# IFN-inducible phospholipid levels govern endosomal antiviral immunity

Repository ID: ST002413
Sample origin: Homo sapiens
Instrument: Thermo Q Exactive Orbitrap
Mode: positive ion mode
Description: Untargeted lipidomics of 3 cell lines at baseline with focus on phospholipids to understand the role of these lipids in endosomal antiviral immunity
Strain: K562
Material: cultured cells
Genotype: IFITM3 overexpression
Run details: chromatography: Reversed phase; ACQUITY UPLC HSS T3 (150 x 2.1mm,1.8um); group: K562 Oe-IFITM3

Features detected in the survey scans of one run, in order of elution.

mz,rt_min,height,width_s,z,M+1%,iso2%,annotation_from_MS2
139.9881,0.49,1.7e5,10,-,-,-,
139.9881,0.64,1.7e5,5,-,-,-,
139.9881,0.74,1.7e5,8,-,-,-,
608.0892,0.83,2.8e5,5,1,17,5,
405.0093,0.83,1.5e5,8,-,-,-,
139.9880,0.86,1.7e5,5,-,-,-,
664.1157,0.88,4.1e5,6,1,27,6,
345.0865,0.89,6.6e7,5,1,22,3,
613.1587,0.89,7.6e5,5,1,23,9,
131.7299,0.89,5.5e5,5,-,-,-,
212.0430,0.89,3.4e5,7,-,-,-,
153.1387,0.89,2.2e5,17,-,-,-,C9H17N2+
428.0364,0.89,2.1e5,5,1,10,-,
306.0753,0.89,1.8e5,5,-,-,-,
131.0244,0.89,1.2e5,5,-,-,-,
300.0880,0.89,1.1e5,5,1,21,-,
333.0860,0.91,1.4e6,5,1,12,4,
361.0815,0.91,6.4e5,5,1,23,-,
430.8614,0.91,2.2e5,5,-,-,-,
416.8600,0.91,1.7e5,4,-,-,-,
335.9316,0.91,1.6e5,5,-,-,-,
392.8815,0.91,1.5e5,5,-,-,-,
373.9110,0.91,1.4e5,5,-,-,-,
392.9145,0.91,1.2e5,4,-,-,-,
508.0027,0.91,1.1e5,5,-,-,-,
148.0603,0.92,4.9e6,6,1,6,1,
134.0448,0.92,7.0e5,5,-,-,-,
196.9609,0.92,3.3e5,4,-,-,-,
348.0700,0.92,2.5e5,5,1,11,-,
294.9375,0.92,1.2e5,4,-,-,-,
239.1057,0.94,4.4e7,3,1,8,-,
220.1178,0.94,4.9e6,3,-,-,-,pantothenic acid; C9H17NO5 [M+H]+
130.0499,0.94,1.9e6,5,-,-,-,
170.1540,0.94,5.7e5,29,-,-,-,
307.0832,0.94,2.2e5,3,2,24,-,
277.0617,0.94,1.6e5,3,-,-,-,
184.0732,0.94,7.6e6,3,-,-,-,
258.1099,0.94,5.2e6,3,-,-,-,C8H21NO6P+
262.9066,0.96,2.8e6,3,-,-,-,
261.0877,0.96,1.5e6,4,-,-,-,C8H18N2O4S [M+Na]+
164.9299,0.97,3.0e7,4,-,-,-,
142.9480,0.97,8.3e6,3,-,-,-,
140.9033,0.97,1.6e6,5,-,-,-,
220.9094,0.99,8.3e6,3,-,-,-,
442.8739,0.99,6.1e6,3,-,-,-,
222.9063,0.99,5.3e6,3,-,-,-,
302.9123,0.99,3.8e6,3,-,-,-,
420.8264,0.99,3.7e6,3,-,-,-,
502.8293,0.99,3.1e6,3,-,-,-,
418.8294,0.99,2.9e6,3,-,-,-,
362.8678,0.99,2.9e6,3,-,-,-,
283.0696,0.99,2.6e6,3,-,-,-,
360.8708,0.99,2.6e6,3,-,-,-,
584.8330,0.99,2.4e6,3,-,-,-,
278.8680,0.99,2.2e6,3,-,-,-,
280.8647,0.99,2.2e6,3,-,-,-,
302.8289,0.99,2.0e6,3,-,-,-,
446.8680,0.99,1.6e6,3,-,-,-,
422.8235,0.99,1.6e6,3,-,-,-,
304.8260,0.99,1.5e6,3,-,-,-,
246.8675,0.99,1.1e6,3,-,-,-,
191.0401,0.99,5.4e5,3,-,-,-,
244.9537,0.99,5.5e7,4,1,4,32,
466.9185,0.99,1.1e7,4,-,-,-,
384.9153,0.99,8.4e6,3,1,7,63,
548.9215,0.99,8.3e6,4,1,12,57,
326.9568,0.99,7.6e6,4,1,7,32,
468.9154,0.99,7.4e6,4,-,-,-,
630.9243,0.99,6.0e6,4,1,18,57,
444.8708,0.99,5.4e6,3,-,-,-,
524.8772,0.99,4.1e6,3,-,-,-,
260.9277,0.99,3.9e6,6,-,-,-,
526.8740,0.99,3.9e6,3,-,-,-,
606.8799,0.99,3.5e6,3,-,-,-,
608.8777,0.99,3.3e6,3,-,-,-,
326.8733,0.99,2.5e6,4,-,-,-,
304.9093,0.99,2.4e6,3,-,-,-,
770.8854,0.99,2.3e6,3,-,-,-,
162.9507,0.99,2.3e6,4,-,-,-,
666.8354,0.99,1.9e6,3,-,-,-,
852.8879,0.99,1.5e6,3,-,-,-,
854.8867,0.99,1.4e6,3,-,-,-,
230.9382,0.99,1.4e6,4,-,-,-,
262.9250,0.99,1.3e6,6,-,-,-,
528.8711,0.99,1.2e6,3,-,-,-,
394.9441,0.99,1.2e6,6,-,-,-,
482.8924,0.99,1.2e6,3,-,-,-,
470.9128,0.99,1.0e6,3,-,-,-,
328.8704,0.99,9.2e5,4,-,-,-,
444.8535,0.99,8.4e5,3,-,-,-,
936.8888,0.99,8.2e5,3,-,-,-,
630.8408,0.99,7.9e5,3,-,-,-,
299.0437,0.99,7.5e5,4,-,-,-,
304.8916,0.99,7.5e5,4,-,-,-,
388.9089,0.99,7.3e5,3,-,-,-,
646.8986,0.99,7.0e5,3,-,-,-,
632.8393,0.99,5.2e5,3,-,-,-,
616.9082,0.99,5.0e5,3,-,-,-,
232.9352,0.99,4.6e5,3,-,-,-,
716.9230,0.99,3.9e5,3,-,-,-,
490.9629,1.01,2.4e7,6,1,11,30,
408.9597,1.01,2.3e7,6,1,9,31,
712.9270,1.01,4.5e6,4,1,26,65,
794.9298,1.01,3.7e6,3,1,29,66,
876.9325,1.01,2.7e6,3,1,31,67,
424.9336,1.01,2.3e6,5,-,-,-,
186.9119,1.01,2.1e6,11,-,-,-,
476.9474,1.01,1.8e6,6,-,-,-,
468.8977,1.01,1.3e6,6,-,-,-,
960.9344,1.01,1.2e6,3,-,-,-,
642.9478,1.01,1.0e6,3,-,-,-,
613.9667,1.01,9.6e5,3,-,-,-,
550.9001,1.01,9.2e5,5,-,-,-,
426.9311,1.01,8.8e5,6,-,-,-,
564.8958,1.01,8.0e5,3,-,-,-,
728.8999,1.01,7.0e5,5,-,-,-,
342.9307,1.01,7.0e5,4,-,-,-,
766.9495,1.01,6.2e5,3,-,-,-,
566.8926,1.01,5.8e5,3,-,-,-,
478.9442,1.01,5.4e5,5,-,-,-,
698.9108,1.01,5.0e5,3,-,-,-,
470.8947,1.01,4.8e5,4,-,-,-,
204.9224,1.01,4.8e5,11,-,-,-,
648.8958,1.01,4.7e5,3,-,-,-,
812.9023,1.01,4.2e5,3,-,-,-,
730.8954,1.01,4.2e5,5,-,-,-,
396.9411,1.01,4.1e5,3,-,-,-,
656.8841,1.01,4.1e5,5,-,-,-,
268.9486,1.01,2.7e5,7,-,-,-,
572.9659,1.02,1.8e7,4,1,14,30,
654.9686,1.02,1.5e7,5,1,18,28,
736.9714,1.02,1.2e7,5,1,21,31,
818.9742,1.02,8.7e6,4,1,25,32,
506.9370,1.02,2.7e6,5,-,-,-,
588.9400,1.02,2.0e6,5,-,-,-,
958.9359,1.02,1.7e6,4,-,-,-,
640.9531,1.02,1.5e6,5,-,-,-,
558.9501,1.02,1.4e6,5,-,-,-,
508.9343,1.02,1.0e6,5,-,-,-,
543.9449,1.02,9.8e5,4,-,-,-,
584.9469,1.02,9.8e5,4,1,38,-,
1040.9385,1.02,8.9e5,3,-,-,-,
695.9672,1.02,8.6e5,3,-,-,-,
806.9544,1.02,8.2e5,4,-,-,-,
1042.9384,1.02,7.9e5,3,-,-,-,
684.9469,1.02,7.3e5,3,-,-,-,
810.9037,1.02,6.8e5,3,-,-,-,
1122.9440,1.02,5.3e5,3,-,-,-,
560.9466,1.02,4.9e5,5,-,-,-,
970.9609,1.02,4.8e5,3,-,-,-,
848.9519,1.02,4.6e5,3,-,-,-,
780.9140,1.02,4.3e5,3,-,-,-,
688.9610,1.02,3.5e5,3,-,-,-,
1148.9883,1.02,3.4e5,3,-,-,-,
852.9680,1.02,3.2e5,3,-,-,-,
770.9630,1.02,3.2e5,6,-,-,-,
515.0073,1.04,1.0e8,7,1,14,3,
254.9825,1.04,9.8e6,10,1,6,-,
900.9772,1.04,5.6e6,4,1,24,31,
982.9804,1.04,3.4e6,4,1,25,31,
670.9426,1.04,1.8e6,4,-,-,-,
1064.9840,1.04,1.7e6,4,1,30,-,
752.9453,1.04,1.4e6,6,-,-,-,
834.9483,1.04,1.3e6,4,-,-,-,
720.0145,1.04,1.3e6,5,-,-,-,
789.9950,1.04,1.3e6,3,2,52,-,
722.9561,1.04,1.3e6,6,1,32,86,
707.9921,1.04,1.2e6,3,1,31,-,
804.9588,1.04,1.2e6,6,-,-,-,
666.9902,1.04,1.0e6,3,1,38,-,
1146.9873,1.04,9.3e5,3,-,-,-,
916.9510,1.04,9.1e5,3,-,-,-,
625.9483,1.04,8.8e5,3,-,-,-,
590.9387,1.04,8.4e5,5,-,-,-,
625.9887,1.04,8.3e5,3,1,58,-,
886.9617,1.04,7.8e5,4,-,-,-,
871.9975,1.04,7.6e5,3,2,72,-,
1253.0348,1.04,7.5e5,4,-,-,-,
666.9489,1.04,7.3e5,6,-,-,-,
707.9506,1.04,6.6e5,4,-,-,-,
761.5167,1.04,6.6e5,4,-,-,-,
700.9837,1.04,6.4e5,3,-,-,-,
672.9425,1.04,6.3e5,3,-,-,-,
998.9550,1.04,6.2e5,3,-,-,-,
748.9530,1.04,6.0e5,4,-,-,-,
838.9835,1.04,5.7e5,3,-,-,-,
879.9851,1.04,5.7e5,3,-,-,-,
715.9794,1.04,5.6e5,3,-,-,-,
502.9430,1.04,5.5e5,3,-,-,-,
954.0013,1.04,5.3e5,3,-,-,-,
597.4697,1.04,5.2e5,6,-,-,-,
888.9578,1.04,5.2e5,3,-,-,-,
556.4692,1.04,5.2e5,4,-,-,-,
843.5202,1.04,5.1e5,5,-,-,-,
968.9632,1.04,5.1e5,4,-,-,-,
782.9855,1.04,5.0e5,4,-,-,-,
754.9436,1.04,4.8e5,4,-,-,-,
1228.9917,1.04,4.7e5,3,-,-,-,
789.9535,1.04,4.7e5,5,-,-,-,
708.4940,1.04,4.6e5,3,2,82,-,
741.9849,1.04,4.3e5,5,-,-,-,
892.9060,1.04,4.2e5,3,-,-,-,
638.4712,1.04,4.0e5,6,-,-,-,
633.9762,1.04,3.9e5,3,-,-,-,
1080.9577,1.04,3.6e5,3,-,-,-,
1050.9684,1.04,3.3e5,4,-,-,-,
674.9764,1.04,3.1e5,3,-,-,-,
592.9343,1.04,3.0e5,5,-,-,-,
638.5132,1.04,2.8e5,5,-,-,-,
1052.9659,1.04,2.7e5,4,-,-,-,
268.9980,1.04,2.6e8,7,1,7,1,
433.0041,1.04,1.2e8,7,1,11,3,
597.0101,1.04,6.1e7,6,1,16,4,
351.0011,1.04,6.0e7,7,1,9,2,
679.0128,1.04,4.3e7,6,1,17,5,
761.0157,1.04,2.9e7,6,1,21,5,
843.0186,1.04,2.0e7,5,1,22,6,
448.9780,1.04,1.5e7,7,1,11,7,
530.9812,1.04,1.2e7,6,1,15,8,
925.0216,1.04,1.1e7,5,1,24,8,
500.9916,1.04,7.7e6,7,1,13,-,
612.9840,1.04,7.5e6,6,1,15,8,
1007.0248,1.04,7.2e6,5,1,26,9,
418.9885,1.04,7.0e6,8,1,10,-,
582.9946,1.04,5.3e6,7,1,14,10,
694.9867,1.04,5.0e6,6,1,16,9,
664.9974,1.04,4.5e6,7,-,-,-,
747.0001,1.04,3.6e6,6,1,21,39,
776.9896,1.04,3.5e6,6,1,14,-,
1089.0285,1.04,3.2e6,5,1,30,-,
829.0029,1.04,3.0e6,6,1,22,42,
492.9419,1.04,2.9e6,9,1,11,-,
858.9925,1.04,2.7e6,6,-,-,-,
336.9854,1.04,2.2e6,8,-,-,-,
574.9443,1.04,2.0e6,7,1,12,-,
555.9670,1.04,2.0e6,6,-,-,-,
911.0059,1.04,1.9e6,6,1,24,42,
940.9958,1.04,1.6e6,5,1,22,-,
1171.0320,1.04,1.5e6,4,1,37,-,
802.0174,1.04,1.4e6,4,-,-,-,
637.9701,1.04,1.2e6,6,-,-,-,
1022.9986,1.04,9.7e5,6,1,31,-,
638.0106,1.04,9.4e5,4,-,-,-,
231.6101,1.04,8.9e5,7,-,-,-,
756.9805,1.04,7.4e5,3,-,-,-,
604.9556,1.04,7.1e5,6,-,-,-,
1075.0122,1.04,6.9e5,6,-,-,-,
680.9720,1.04,6.3e5,6,-,-,-,
473.9640,1.04,6.1e5,6,-,-,-,
228.0218,1.04,6.0e5,7,-,-,-,
810.0044,1.04,5.8e5,4,-,-,-,
563.9544,1.04,5.8e5,5,-,-,-,
966.0230,1.04,5.7e5,4,-,-,-,
801.9761,1.04,5.4e5,6,-,-,-,
720.5149,1.04,5.3e5,4,-,-,-,
127.6926,1.04,5.2e5,7,-,-,-,
728.0001,1.04,5.2e5,3,-,-,-,
892.0074,1.04,4.8e5,3,-,-,-,
754.0082,1.04,4.7e5,3,2,46,-,
687.0007,1.04,4.6e5,3,-,-,-,
797.9819,1.04,4.4e5,4,-,-,-,
679.5160,1.04,3.4e5,3,-,-,-,
589.9617,1.04,3.2e5,5,-,-,-,
768.9617,1.04,3.2e5,3,-,-,-,
830.9560,1.04,3.0e5,3,-,-,-,
632.9010,1.04,2.9e5,3,-,-,-,
1187.0072,1.04,2.7e5,3,-,-,-,
186.9952,1.06,7.9e7,8,1,5,1,
284.9720,1.06,2.3e7,7,1,7,7,
366.9751,1.06,8.6e6,7,1,10,8,
146.0187,1.06,4.0e6,9,1,5,-,
993.0090,1.06,1.4e6,6,1,22,31,
172.9796,1.06,1.2e6,10,-,-,-,
464.9521,1.06,1.2e6,6,-,-,-,
546.9552,1.06,1.1e6,6,-,-,-,
516.9658,1.06,1.1e6,6,-,-,-,
434.9624,1.06,1.1e6,7,-,-,-,
884.0203,1.06,8.1e5,4,2,65,-,
719.9731,1.06,7.5e5,5,-,-,-,
1105.0017,1.06,6.0e5,3,-,-,-,
795.0062,1.06,5.3e5,6,-,-,-,
836.0094,1.06,4.9e5,5,-,-,-,
218.9431,1.06,4.8e5,5,-,-,-,
352.9595,1.06,4.4e5,6,-,-,-,
933.0088,1.06,4.3e5,3,-,-,-,
877.0107,1.06,3.9e5,5,-,-,-,
959.0141,1.06,3.7e5,3,-,-,-,
522.9527,1.06,3.6e5,6,-,-,-,
874.9661,1.06,3.1e5,4,-,-,-,
926.9801,1.06,3.1e5,4,-,-,-,
1335.0397,1.06,3.1e5,3,-,-,-,
918.0146,1.06,3.1e5,5,-,-,-,
860.9938,1.06,2.8e5,3,-,-,-,
720.4756,1.06,2.3e5,3,-,-,-,
568.9790,1.06,2.3e5,6,-,-,-,
974.0119,1.06,2.2e5,3,-,-,-,
202.9691,1.07,5.9e6,7,1,5,7,
300.9461,1.07,1.2e6,6,-,-,-,
270.9562,1.07,8.9e5,9,-,-,-,
598.9684,1.07,7.4e5,6,-,-,-,
628.9578,1.07,6.2e5,5,-,-,-,
713.0063,1.07,5.1e5,4,-,-,-,
710.9606,1.07,4.8e5,5,-,-,-,
792.9651,1.07,3.6e5,4,-,-,-,
165.0497,1.07,1.8e5,3,-,-,-,
302.9436,1.07,1.7e5,3,-,-,-,
350.9178,1.09,5.5e6,9,1,5,-,
328.9358,1.09,2.6e6,9,-,-,-,
410.9390,1.09,1.1e6,9,-,-,-,
538.9686,1.09,1.0e6,8,1,12,-,
666.0003,1.09,7.7e5,6,-,-,-,
382.9488,1.09,7.2e5,6,-,-,-,
702.9738,1.09,7.0e5,7,-,-,-,
656.9456,1.09,5.8e5,4,-,-,-,
762.9735,1.09,5.6e5,5,-,-,-,
844.9772,1.09,5.0e5,6,-,-,-,
784.9774,1.09,4.8e5,6,-,-,-,
866.9794,1.09,3.9e5,6,-,-,-,
136.9400,1.09,3.9e5,6,-,-,-,
630.9615,1.09,3.5e5,5,-,-,-,
548.9563,1.09,3.4e5,6,-,-,-,
650.9815,1.09,3.4e5,6,-,-,-,
1157.0172,1.09,3.4e5,5,-,-,-,
712.9627,1.09,3.3e5,3,-,-,-,
486.9759,1.09,2.9e5,6,-,-,-,
732.9837,1.09,2.6e5,6,-,-,-,
814.9876,1.09,2.5e5,5,-,-,-,
802.9953,1.09,2.4e5,3,-,-,-,
608.9900,1.09,2.2e5,3,-,-,-,
649.9913,1.09,2.1e5,3,-,-,-,
978.9927,1.09,2.1e5,3,-,-,-,
418.9054,1.09,1.8e5,4,-,-,-,
556.9951,1.09,1.4e5,3,-,-,-,
268.9151,1.09,5.2e6,9,-,-,-,
246.9330,1.09,2.8e6,11,1,2,-,
456.9653,1.09,1.1e6,6,-,-,-,
620.9712,1.09,9.3e5,6,-,-,-,
366.8918,1.09,8.7e5,8,-,-,-,
508.9159,1.09,4.5e5,8,-,-,-,
776.9097,1.09,3.3e5,5,-,-,-,
794.9674,1.09,3.0e5,3,-,-,-,
590.9176,1.09,2.9e5,6,-,-,-,
530.8979,1.09,2.9e5,5,-,-,-,
948.9832,1.09,2.3e5,5,-,-,-,
552.8794,1.09,2.3e5,6,-,-,-,
896.9913,1.09,1.9e5,5,-,-,-,
472.9970,1.09,1.6e5,5,-,-,-,
477.0303,1.09,1.6e5,5,-,-,-,
472.9397,1.09,1.6e5,5,-,-,-,
374.9624,1.11,1.2e6,6,-,-,-,
128.9535,1.11,9.9e5,5,-,-,-,
344.9101,1.11,4.0e5,6,-,-,-,
388.8733,1.11,3.6e5,9,-,-,-,
470.8768,1.11,2.9e5,6,-,-,-,
554.9424,1.11,1.7e5,3,-,-,-,
634.8815,1.11,1.5e5,5,-,-,-,
292.9593,1.12,2.0e6,7,1,6,-,
180.9038,1.12,1.0e6,13,-,-,-,
495.0200,1.12,4.3e5,4,-,-,-,
308.9331,1.12,3.0e5,6,-,-,-,
577.0232,1.12,2.7e5,3,-,-,-,
344.9845,1.12,2.6e5,8,-,-,-,
183.9745,1.12,2.3e5,6,1,13,-,
659.0259,1.12,1.8e5,4,-,-,-,
156.0422,1.12,1.6e5,11,-,-,-,
390.9365,1.12,1.4e5,5,-,-,-,
442.9496,1.12,1.4e5,4,-,-,-,
254.8990,1.12,1.2e5,5,-,-,-,
226.9877,1.14,1.6e6,5,1,4,-,
331.0139,1.14,7.2e5,4,-,-,-,
167.0079,1.14,5.0e5,3,-,-,-,
413.0170,1.14,3.6e5,3,-,-,-,
306.8708,1.14,3.4e5,8,-,-,-,
531.0021,1.14,3.3e5,3,-,-,-,
284.9930,1.14,3.1e5,5,-,-,-,
249.0110,1.14,3.0e5,3,-,-,-,
448.9988,1.14,2.8e5,4,-,-,-,
390.9938,1.14,2.7e5,5,-,-,-,
242.9616,1.14,2.5e5,5,-,-,-,
144.9274,1.14,2.3e5,5,-,-,-,
262.9817,1.14,2.2e5,8,-,-,-,
308.9908,1.14,2.0e5,4,-,-,-,
613.0056,1.14,1.9e5,3,-,-,-,
144.9848,1.14,1.8e5,5,-,-,-,
176.0658,1.14,1.2e5,3,-,-,-,
206.0554,1.14,1.1e5,5,-,-,-,
524.9528,1.14,1.1e5,4,-,-,-,
281.9518,1.14,1.1e5,8,-,-,-,
217.1048,1.14,6.5e5,5,1,8,-,
158.9221,1.14,1.2e5,5,-,-,-,
261.1312,1.16,6.0e5,3,1,10,-,
277.1050,1.16,1.9e5,3,-,-,-,
184.0736,1.16,1.8e5,22,-,-,-,
140.0683,1.16,1.2e5,5,-,-,-,
140.1047,1.17,6.8e5,10,1,6,-,
154.1204,1.17,4.8e5,7,1,7,-,
305.1574,1.17,3.5e5,3,-,-,-,
166.0865,1.17,1.1e5,2,-,-,-,
157.0837,1.20,2.9e5,4,-,-,-,
226.1803,1.35,3.0e5,5,1,15,-,C13H24NO2+
